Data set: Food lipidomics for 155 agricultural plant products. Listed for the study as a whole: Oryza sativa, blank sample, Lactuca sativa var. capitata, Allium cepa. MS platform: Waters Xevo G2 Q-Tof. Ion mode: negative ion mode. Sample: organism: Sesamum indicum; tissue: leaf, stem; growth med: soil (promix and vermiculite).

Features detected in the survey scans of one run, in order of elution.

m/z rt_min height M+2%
137.007 6.80 1.3e2 -
162.839 6.80 1.2e2 -
870.678 6.81 2.1e2 -
802.692 6.82 3.5e2 -
623.514 6.83 6.4e2 -
856.683 6.83 4.9e2 -
802.704 6.83 3.5e2 -
1036.765 6.83 3.2e2 -
739.706 6.83 3.0e2 -
479.479 6.84 6.7e2 -
719.501 6.84 4.3e2 -
587.536 6.84 1.4e2 -
300.203 6.84 1.1e2 -
320.720 6.85 4.0e2 -
763.605 6.85 1.1e2 -
109.038 6.86 4.7e2 -
695.470 6.87 4.8e2 -
545.498 6.87 2.3e2 -
1052.756 6.87 2.0e2 -
672.468 6.87 2.0e2 -
197.806 6.88 5.2e2 -
672.481 6.88 3.3e2 -
199.807 6.88 2.7e2 -
1061.785 6.88 6.3e2 -
195.810 6.88 5.8e2 -
937.534 6.88 3.5e2 -
938.526 6.88 2.5e2 -
903.703 6.88 1.6e2 -
221.842 6.88 3.5e2 -
1078.788 6.88 2.4e2 -
545.489 6.88 1.2e2 -
479.488 6.89 6.4e2 -
775.684 6.89 2.4e2 -
1395.930 6.89 1.7e2 -
106.040 6.89 1.6e2 -
142.882 6.90 3.2e2 -
899.678 6.90 1.9e2 -
1013.802 6.90 1.6e2 -
1443.939 6.90 1.1e2 -
669.458 6.91 5.8e2 -
1396.937 6.91 2.6e2 -
257.817 6.91 2.2e2 -
696.459 6.91 1.5e2 -
1063.810 6.91 1.2e2 -
671.476 6.91 6.9e2 -
1423.989 6.91 1.4e2 -
109.041 6.91 6.2e2 -
1061.807 6.91 4.0e2 -
916.720 6.91 1.5e2 -
1422.968 6.92 5.2e2 -
670.450 6.92 1.9e2 -
299.205 6.92 5.8e2 -
261.895 6.92 2.4e2 -
430.630 6.92 1.6e2 -
187.941 6.93 2.7e2 -
119.023 6.93 1.4e2 -
864.630 6.93 3.5e2 -
322.721 6.93 3.0e2 -
134.036 6.93 2.0e2 -
942.728 6.93 1.7e2 -
894.685 6.93 1.3e2 -
139.052 6.93 1.2e2 -
148.055 6.93 2.8e2 -
938.541 6.93 2.6e2 -
485.277 6.93 2.4e2 -
673.466 6.93 1.7e2 -
1078.801 6.94 2.8e2 -
1446.954 6.94 2.7e2 -
693.460 6.94 2.7e2 -
599.545 6.94 1.6e2 -
645.548 6.94 1.4e2 -
465.464 6.94 5.3e2 -
144.883 6.94 2.5e2 -
1421.960 6.95 6.1e2 -
159.974 6.95 2.8e2 -
191.021 6.96 2.7e2 -
693.445 6.96 2.6e2 -
545.500 6.96 2.4e2 -
257.822 6.96 2.7e2 -
804.565 6.99 4.5e2 -
146.965 6.99 1.1e2 -
204.933 7.00 2.6e2 -
199.808 7.00 1.9e2 -
197.808 7.01 5.9e2 -
200.858 7.01 1.2e2 -
324.717 7.02 2.4e2 -
884.704 7.02 1.9e2 -
1449.963 7.02 1.9e2 -
695.473 7.02 5.2e2 -
697.482 7.02 2.1e2 -
693.456 7.03 3.0e2 -
199.803 7.03 2.9e2 -
609.502 7.04 4.8e2 -
657.571 7.04 3.9e2 -
736.378 7.04 3.5e2 -
747.602 7.04 2.1e2 -
657.558 7.05 4.0e2 -
734.368 7.05 3.5e2 -
322.712 7.05 2.6e2 -
735.518 7.05 2.2e2 -
937.535 7.06 3.0e2 -
144.878 7.07 2.9e2 -
768.726 7.07 2.5e2 -
563.548 7.07 2.3e2 -
1150.067 7.07 2.2e2 -
734.511 7.08 6.1e2 -
1148.056 7.08 5.4e2 -
938.524 7.08 4.0e2 -
1039.808 7.08 2.3e2 -
794.612 7.08 1.9e2 -
1037.785 7.09 5.7e2 -
905.709 7.09 4.3e2 -
699.484 7.09 3.4e2 -
142.881 7.09 3.2e2 -
1449.991 7.09 2.5e2 -
1027.761 7.09 2.1e2 -
144.883 7.10 2.8e2 -
670.450 7.10 2.7e2 -
1445.967 7.11 1.5e2 -
933.731 7.12 2.2e2 -
180.837 7.13 6.5e2 -
1398.974 7.13 2.9e2 -
101.931 7.13 1.9e2 -
100.937 7.14 7.0e2 -
800.546 7.14 1.2e2 -
1080.808 7.15 2.6e2 -
673.489 7.15 2.5e2 -
1425.001 7.15 1.8e2 -
197.806 7.16 4.5e2 -
785.601 7.16 3.7e2 -
858.691 7.16 2.4e2 -
669.451 7.16 4.8e2 -
1447.976 7.16 2.5e2 -
1063.811 7.17 6.0e2 -
786.616 7.17 2.1e2 -
787.612 7.17 2.0e2 -
187.942 7.17 1.9e2 -
148.051 7.17 4.0e2 -
1397.958 7.17 3.6e2 -
1054.772 7.17 3.6e2 -
106.039 7.17 2.2e2 -
191.018 7.17 3.5e2 -
857.681 7.17 3.5e2 -
1425.969 7.18 2.9e2 -
134.895 7.18 1.3e2 -
299.203 7.18 6.8e2 -
1449.972 7.18 3.6e2 -
1053.769 7.18 3.2e2 -
696.474 7.18 2.6e2 -
1424.984 7.19 5.2e2 -
819.595 7.19 3.0e2 -
142.885 7.19 2.5e2 -
199.810 7.19 1.6e2 -
562.529 7.19 6.4e2 -
937.528 7.19 2.6e2 -
907.699 7.19 1.7e2 -
1080.784 7.19 1.5e2 -
322.718 7.20 2.8e2 -
632.532 7.20 2.3e2 -
137.035 7.20 2.4e2 -
1450.000 7.20 5.0e2 -
320.717 7.21 2.3e2 -
124.050 7.21 1.7e2 -
1423.956 7.21 4.2e2 -
101.933 7.21 2.3e2 -
1089.834 7.21 1.8e2 -
671.472 7.22 6.8e2 -
191.022 7.22 5.6e2 -
697.479 7.22 4.2e2 -
481.497 7.22 2.1e2 -
908.708 7.22 1.1e2 -
818.600 7.23 4.6e2 -
485.287 7.23 1.5e2 -
1090.840 7.23 2.4e2 -
590.559 7.23 1.3e2 -
139.008 7.23 1.2e2 -
636.521 7.24 2.2e2 -
938.539 7.24 2.0e2 -
197.809 7.24 5.3e2 -
651.542 7.24 4.8e2 -
747.528 7.24 2.8e2 -
1424.958 7.25 3.2e2 -
221.839 7.25 2.2e2 -
144.882 7.25 4.1e2 -
818.582 7.25 3.4e2 -
1065.840 7.25 2.9e2 -
219.850 7.25 2.9e2 -
650.538 7.26 5.3e2 -
111.008 7.26 2.2e2 -
146.031 7.26 1.7e2 -
693.446 7.27 2.5e2 -
1423.928 7.27 3.1e2 -
696.464 7.27 1.9e2 -
106.040 7.27 1.9e2 -
107.024 7.27 1.3e2 -
832.668 7.28 4.8e2 -
322.712 7.28 2.8e2 -
1451.984 7.28 2.5e2 -
159.974 7.28 4.0e2 -
299.196 7.28 3.6e2 -
